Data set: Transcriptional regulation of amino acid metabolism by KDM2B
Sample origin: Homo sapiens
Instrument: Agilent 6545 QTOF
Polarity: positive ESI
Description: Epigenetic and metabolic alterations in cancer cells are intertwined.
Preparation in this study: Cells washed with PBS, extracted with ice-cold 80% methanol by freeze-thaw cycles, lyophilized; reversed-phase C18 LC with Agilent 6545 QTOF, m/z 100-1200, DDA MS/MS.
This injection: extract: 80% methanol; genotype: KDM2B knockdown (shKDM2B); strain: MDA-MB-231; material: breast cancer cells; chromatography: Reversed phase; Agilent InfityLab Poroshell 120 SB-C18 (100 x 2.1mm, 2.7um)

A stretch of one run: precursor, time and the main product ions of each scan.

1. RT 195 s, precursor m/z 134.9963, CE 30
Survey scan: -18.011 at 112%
- DOMINANT, 50-100%: 107.050	84.961
- MAJOR, 20-50%: 95.050	91.055

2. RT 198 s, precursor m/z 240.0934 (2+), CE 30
- DOMINANT, 50-100%: 163.075	144.102	185.576	84.045	71.216	59.050
- MAJOR, 20-50%: 98.098	222.075	105.034	208.579	130.051	182.082	72.082	162.573	81.071	76.040	179.049	58.066	89.060	95.086	183.333	217.091

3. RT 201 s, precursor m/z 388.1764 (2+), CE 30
- DOMINANT, 50-100%: 263.146
- MAJOR, 20-50%: 176.091	86.061
- MINOR, 5-20%: 74.061	264.149	600.255	110.061	129.055	147.077	246.120	154.802	177.095	158.081	72.944	54.848	121.364	563.242
- TRACE, 0-5%: 215.991	102.078	71.548	61.651	430.386

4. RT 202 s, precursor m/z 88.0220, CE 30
- DOMINANT, 50-100%: 70.066
- MINOR, 5-20%: 72.999
- TRACE, 0-5%: 69.071	56.051	68.050

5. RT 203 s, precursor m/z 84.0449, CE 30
- DOMINANT, 50-100%: 84.045
- MINOR, 5-20%: 56.051
- TRACE, 0-5%: 55.055

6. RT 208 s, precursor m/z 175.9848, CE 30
- DOMINANT, 50-100%: 88.022	130.033
- MINOR, 5-20%: 114.957	117.980	131.036	115.964
- TRACE, 0-5%: 116.973	132.967	89.025	161.971	161.009	95.016	86.007

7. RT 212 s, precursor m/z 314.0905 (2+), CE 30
- DOMINANT, 50-100%: 130.051	84.045
- MAJOR, 20-50%: 231.044	69.793	90.056	91.055
- MINOR, 5-20%: 191.048	271.095	193.065	177.033	76.040	149.023	97.728	235.022	308.094	322.106	369.091	265.031	233.059	179.049	140.017	249.035

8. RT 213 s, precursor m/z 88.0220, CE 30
- DOMINANT, 50-100%: 70.066
- MINOR, 5-20%: 72.999	69.071
- TRACE, 0-5%: 56.050	60.045	68.050

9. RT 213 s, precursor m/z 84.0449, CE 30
- DOMINANT, 50-100%: 84.045
- MINOR, 5-20%: 56.050
- TRACE, 0-5%: 55.055	71.952

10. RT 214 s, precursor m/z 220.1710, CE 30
- DOMINANT, 50-100%: 189.041	174.059	207.053
- MAJOR, 20-50%: 57.071	202.105	161.097	58.066	84.960	165.921	179.927

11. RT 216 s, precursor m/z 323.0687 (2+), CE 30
- DOMINANT, 50-100%: 130.051	84.045
- MAJOR, 20-50%: 179.049	231.044	76.040
- MINOR, 5-20%: 339.053	131.045	175.120	209.005	305.161	266.993	387.045	245.058	210.012	257.075	70.066	60.057	199.074	162.022	112.088	276.876	397.561

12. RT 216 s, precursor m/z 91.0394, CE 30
- DOMINANT, 50-100%: 72.082
- MINOR, 5-20%: 72.938	70.066	55.935	73.085
- TRACE, 0-5%: 59.031	60.045

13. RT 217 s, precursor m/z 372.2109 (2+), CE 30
- DOMINANT, 50-100%: 372.212	175.120	70.066
- MAJOR, 20-50%: 60.057	363.697	569.301	112.087	69.581
- MINOR, 5-20%: 474.234	357.227	225.170	71.086	587.313	57.071	129.055	117.074	183.150	85.102	497.317	158.093	364.197	116.071

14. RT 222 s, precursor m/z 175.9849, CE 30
- DOMINANT, 50-100%: 88.022	130.033
- MINOR, 5-20%: 114.957	117.980	115.964	131.036	116.973
- TRACE, 0-5%: 132.967	161.970	89.026	161.010	98.984	94.066	143.959	86.007	90.018	95.017

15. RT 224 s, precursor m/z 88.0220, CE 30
- DOMINANT, 50-100%: 70.066
- MINOR, 5-20%: 72.999	69.071
- TRACE, 0-5%: 68.050	56.051

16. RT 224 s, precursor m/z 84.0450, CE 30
- DOMINANT, 50-100%: 84.045
- MINOR, 5-20%: 56.051
- TRACE, 0-5%: 55.055	56.965	71.952

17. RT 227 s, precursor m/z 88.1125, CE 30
- DOMINANT, 50-100%: 70.066
- MINOR, 5-20%: 72.999
- TRACE, 0-5%: 72.045	56.051	68.050	71.069	69.071

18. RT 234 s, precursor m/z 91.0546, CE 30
- DOMINANT, 50-100%: 91.055	72.082
- MINOR, 5-20%: 65.039	73.085
- TRACE, 0-5%: 72.938	59.031	70.066	60.045	82.881

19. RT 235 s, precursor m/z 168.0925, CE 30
- DOMINANT, 50-100%: 121.084
- MAJOR, 20-50%: 120.081
- MINOR, 5-20%: 122.088
- TRACE, 0-5%: 132.053	150.064

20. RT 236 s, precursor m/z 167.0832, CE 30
- DOMINANT, 50-100%: 120.081
- MINOR, 5-20%: 121.085
- TRACE, 0-5%: 131.050

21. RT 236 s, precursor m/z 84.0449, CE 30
- DOMINANT, 50-100%: 84.045
- MINOR, 5-20%: 56.051
- TRACE, 0-5%: 55.055	71.952

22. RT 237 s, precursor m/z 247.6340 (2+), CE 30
- DOMINANT, 50-100%: 120.081
- MAJOR, 20-50%: 129.102	98.098	84.082
- MINOR, 5-20%: 71.784	121.085	215.913	347.196	90.056	101.108	240.134	291.742	148.977

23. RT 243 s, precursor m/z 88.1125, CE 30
- DOMINANT, 50-100%: 70.066
- MINOR, 5-20%: 72.999
- TRACE, 0-5%: 56.050	72.045	68.050	69.071	71.069

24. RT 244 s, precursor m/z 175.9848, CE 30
- DOMINANT, 50-100%: 88.022	130.033
- MINOR, 5-20%: 114.957	117.980	115.964	132.967	131.036	116.973
- TRACE, 0-5%: 89.025	161.009	161.971	86.007	143.959

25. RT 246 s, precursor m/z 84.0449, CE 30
- DOMINANT, 50-100%: 84.045
- MINOR, 5-20%: 56.051
- TRACE, 0-5%: 55.055	56.966

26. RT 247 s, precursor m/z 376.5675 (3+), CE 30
- DOMINANT, 50-100%: 201.122	129.102
- MAJOR, 20-50%: 86.097	716.400	358.704	84.081
- MINOR, 5-20%: 148.061	143.119	359.206	717.399	619.349	229.118	202.127	171.113	404.260	532.323
- TRACE, 0-5%: 308.181	699.391	299.208	620.343	183.114	350.198

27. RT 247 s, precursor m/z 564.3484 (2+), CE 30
- DOMINANT, 50-100%: 716.400	129.102
- MAJOR, 20-50%: 886.515	717.403	327.204	228.134
- MINOR, 5-20%: 815.474	84.081	242.187	887.504	313.225	699.373	384.301	615.347	295.213	358.710	299.208	507.809	330.075	785.473	791.499	816.468

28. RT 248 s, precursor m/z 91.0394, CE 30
- DOMINANT, 50-100%: 72.082
- MINOR, 5-20%: 70.066	59.031	72.938
- TRACE, 0-5%: 73.085	55.935

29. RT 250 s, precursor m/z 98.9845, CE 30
- DOMINANT, 50-100%: 98.984
- TRACE, 0-5%: 71.050	82.030	55.019	70.066	81.071	83.013

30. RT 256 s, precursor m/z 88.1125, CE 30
- DOMINANT, 50-100%: 70.066
- MINOR, 5-20%: 72.999
- TRACE, 0-5%: 69.071	56.051	72.045	68.050	71.069

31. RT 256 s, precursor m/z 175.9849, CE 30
- DOMINANT, 50-100%: 88.022	130.033
- MINOR, 5-20%: 114.957	117.980	115.964	116.973	132.967	131.036	161.009
- TRACE, 0-5%: 89.026	161.971	143.959	86.007	74.938

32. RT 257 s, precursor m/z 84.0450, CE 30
- DOMINANT, 50-100%: 84.045
- MINOR, 5-20%: 56.051
- TRACE, 0-5%: 55.055

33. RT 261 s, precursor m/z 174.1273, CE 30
- DOMINANT, 50-100%: 88.022	130.033	174.129	159.013
- MAJOR, 20-50%: 113.964
- MINOR, 5-20%: 72.938	160.014	141.959	161.009	90.948	131.974
- TRACE, 0-5%: 116.967	132.082	144.998	97.065	97.970	130.983	156.997	129.102	89.941	98.960	80.945

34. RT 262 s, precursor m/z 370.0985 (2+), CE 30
- DOMINANT, 50-100%: 130.051	84.045
- MAJOR, 20-50%: 179.050	285.053	74.007	76.040
- MINOR, 5-20%: 162.022	233.059	182.026	189.033	308.089	116.016	532.218	514.352	245.058	170.027	345.424	542.940	104.431	220.231	481.836	423.996

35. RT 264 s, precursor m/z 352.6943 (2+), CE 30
- DOMINANT, 50-100%: 86.097	357.213	442.305	134.045	74.061
- MAJOR, 20-50%: 543.349	88.040	272.177	235.094	84.081	470.301
- MINOR, 5-20%: 571.341	159.076	179.111	443.304	141.066	116.035	440.248	187.071	120.081	458.261	358.220

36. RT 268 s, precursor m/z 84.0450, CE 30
- DOMINANT, 50-100%: 84.045
- MINOR, 5-20%: 56.051
- TRACE, 0-5%: 55.055	71.096	71.953	56.966

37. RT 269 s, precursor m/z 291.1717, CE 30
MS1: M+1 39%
- DOMINANT, 50-100%: 228.105	246.113
- MAJOR, 20-50%: 186.095
- MINOR, 5-20%: 227.108	210.093	194.192	60.945	111.115	164.121

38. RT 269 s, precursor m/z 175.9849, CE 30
- DOMINANT, 50-100%: 88.022	130.033
- MINOR, 5-20%: 114.957	117.980	115.964	116.973	132.967	131.036
- TRACE, 0-5%: 161.010	161.971	89.025	86.007	143.959	98.984

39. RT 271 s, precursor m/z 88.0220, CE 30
- DOMINANT, 50-100%: 70.066
- MINOR, 5-20%: 72.999	69.071
- TRACE, 0-5%: 56.050

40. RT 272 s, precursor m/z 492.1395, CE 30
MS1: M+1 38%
- DOMINANT, 50-100%: 202.108	362.078	292.049	274.036
- MAJOR, 20-50%: 247.050	291.041	220.119	158.117	344.068	314.057	260.009	474.128	419.073	492.142	345.088
- MINOR, 5-20%: 456.120	354.049	403.091	401.065	256.026	273.032	327.042

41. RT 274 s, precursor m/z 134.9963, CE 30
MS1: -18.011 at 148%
- DOMINANT, 50-100%: 84.960
- MAJOR, 20-50%: 107.050
- MINOR, 5-20%: 91.055	95.050

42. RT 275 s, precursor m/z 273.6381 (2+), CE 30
- DOMINANT, 50-100%: 304.162	187.091	209.117	273.641
- MAJOR, 20-50%: 417.247	86.097	159.095	74.007	119.029
- MINOR, 5-20%: 175.118	104.053	56.050	209.620	161.093	102.056	130.051	288.206	286.152	287.132	253.168	230.908	61.012

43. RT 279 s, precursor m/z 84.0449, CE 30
- DOMINANT, 50-100%: 84.045
- MINOR, 5-20%: 56.051
- TRACE, 0-5%: 55.055

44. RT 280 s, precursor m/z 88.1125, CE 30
- DOMINANT, 50-100%: 70.066
- MINOR, 5-20%: 72.999
- TRACE, 0-5%: 56.051	72.045	71.069	68.050

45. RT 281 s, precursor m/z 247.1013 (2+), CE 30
- DOMINANT, 50-100%: 132.102	201.122	158.117	192.583	112.113	86.097
- MAJOR, 20-50%: 69.770	212.091	215.588	88.040	84.045	179.049	187.108	166.087	130.049
- MINOR, 5-20%: 228.105	193.086	97.728	233.059	186.093	155.067	210.093

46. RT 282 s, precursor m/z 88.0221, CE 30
- DOMINANT, 50-100%: 70.066
- MINOR, 5-20%: 72.999	69.071
- TRACE, 0-5%: 56.051	68.050

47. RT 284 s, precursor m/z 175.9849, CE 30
- DOMINANT, 50-100%: 88.022	130.033
- MINOR, 5-20%: 114.957	117.980	87.027	115.964	159.047
- TRACE, 0-5%: 131.036	116.973	132.967	72.082	89.026	86.007	161.009	161.971

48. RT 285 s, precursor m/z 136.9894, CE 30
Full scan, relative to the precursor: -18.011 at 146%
- DOMINANT, 50-100%: 91.055

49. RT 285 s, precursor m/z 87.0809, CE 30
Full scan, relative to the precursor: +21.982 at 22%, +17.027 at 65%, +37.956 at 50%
- DOMINANT, 50-100%: 70.066
- MAJOR, 20-50%: 69.071
- MINOR, 5-20%: 72.999	87.081
- TRACE, 0-5%: 56.050

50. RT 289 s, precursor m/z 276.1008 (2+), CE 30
- DOMINANT, 50-100%: 84.045	130.051
- MAJOR, 20-50%: 422.155	211.021	193.073	319.128
- MINOR, 5-20%: 76.040	324.067	278.099	267.586	114.055	72.082	70.066	423.153	71.406	244.586	85.049	244.111	142.050	71.086	99.081	167.271

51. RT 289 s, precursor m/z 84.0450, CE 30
- DOMINANT, 50-100%: 84.045
- MINOR, 5-20%: 56.051
- TRACE, 0-5%: 55.055

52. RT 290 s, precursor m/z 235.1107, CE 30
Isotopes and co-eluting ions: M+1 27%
- DOMINANT, 50-100%: 132.102	76.023	172.079
- MAJOR, 20-50%: 86.097	189.105
- MINOR, 5-20%: 179.106	173.081	190.122	217.106	155.106	58.996	71.098	144.084
- TRACE, 0-5%: 57.071	200.072	58.066	113.060	202.895	104.072	218.086	171.103	97.065

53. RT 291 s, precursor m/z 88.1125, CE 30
- DOMINANT, 50-100%: 70.066
- MINOR, 5-20%: 72.999
- TRACE, 0-5%: 56.051	69.071	71.070	72.045	68.050

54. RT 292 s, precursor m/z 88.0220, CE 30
- DOMINANT, 50-100%: 70.066
- MINOR, 5-20%: 72.999	69.071
- TRACE, 0-5%: 56.051

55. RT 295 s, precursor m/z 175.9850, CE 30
- DOMINANT, 50-100%: 88.022	130.033
- MINOR, 5-20%: 114.957	117.980	115.964	116.973	132.967
- TRACE, 0-5%: 131.036	161.009	161.970	89.025	143.959	86.007

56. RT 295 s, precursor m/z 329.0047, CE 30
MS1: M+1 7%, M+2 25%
- DOMINANT, 50-100%: 98.985
- MINOR, 5-20%: 174.993	176.990
- TRACE, 0-5%: 116.071

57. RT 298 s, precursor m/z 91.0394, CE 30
- DOMINANT, 50-100%: 72.082
- MINOR, 5-20%: 70.066	59.031	73.085
- TRACE, 0-5%: 77.041	65.036

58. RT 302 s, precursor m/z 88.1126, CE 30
- DOMINANT, 50-100%: 70.066
- MINOR, 5-20%: 72.999
- TRACE, 0-5%: 56.051	69.071	72.045	68.050

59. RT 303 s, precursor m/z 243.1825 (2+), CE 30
- DOMINANT, 50-100%: 102.092	302.195	243.185
- MAJOR, 20-50%: 123.118	62.061
- MINOR, 5-20%: 70.152	303.199	424.303
- TRACE, 0-5%: 229.926	97.735	124.120	103.096	255.127	377.108	68.026	58.066	339.978	226.969	77.443	124.587

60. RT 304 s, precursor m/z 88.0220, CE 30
- DOMINANT, 50-100%: 70.066
- MINOR, 5-20%: 72.999	69.071
- TRACE, 0-5%: 56.051	68.050

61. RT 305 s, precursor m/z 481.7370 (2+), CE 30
- DOMINANT, 50-100%: 686.371	148.060	102.055	84.045
- MAJOR, 20-50%: 259.092	130.051	241.083	86.097	687.380	571.341	815.427
- MINOR, 5-20%: 245.076	217.082	442.306	74.061	787.418	543.348	357.213	71.259	614.378	668.360	688.383

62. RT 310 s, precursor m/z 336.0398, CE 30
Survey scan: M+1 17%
- DOMINANT, 50-100%: 130.065
- MAJOR, 20-50%: 264.019
- MINOR, 5-20%: 237.010	216.982	247.086	115.076	76.950	304.127	294.076

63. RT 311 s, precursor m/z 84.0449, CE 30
- DOMINANT, 50-100%: 84.045
- MINOR, 5-20%: 56.051
- TRACE, 0-5%: 55.055	71.953
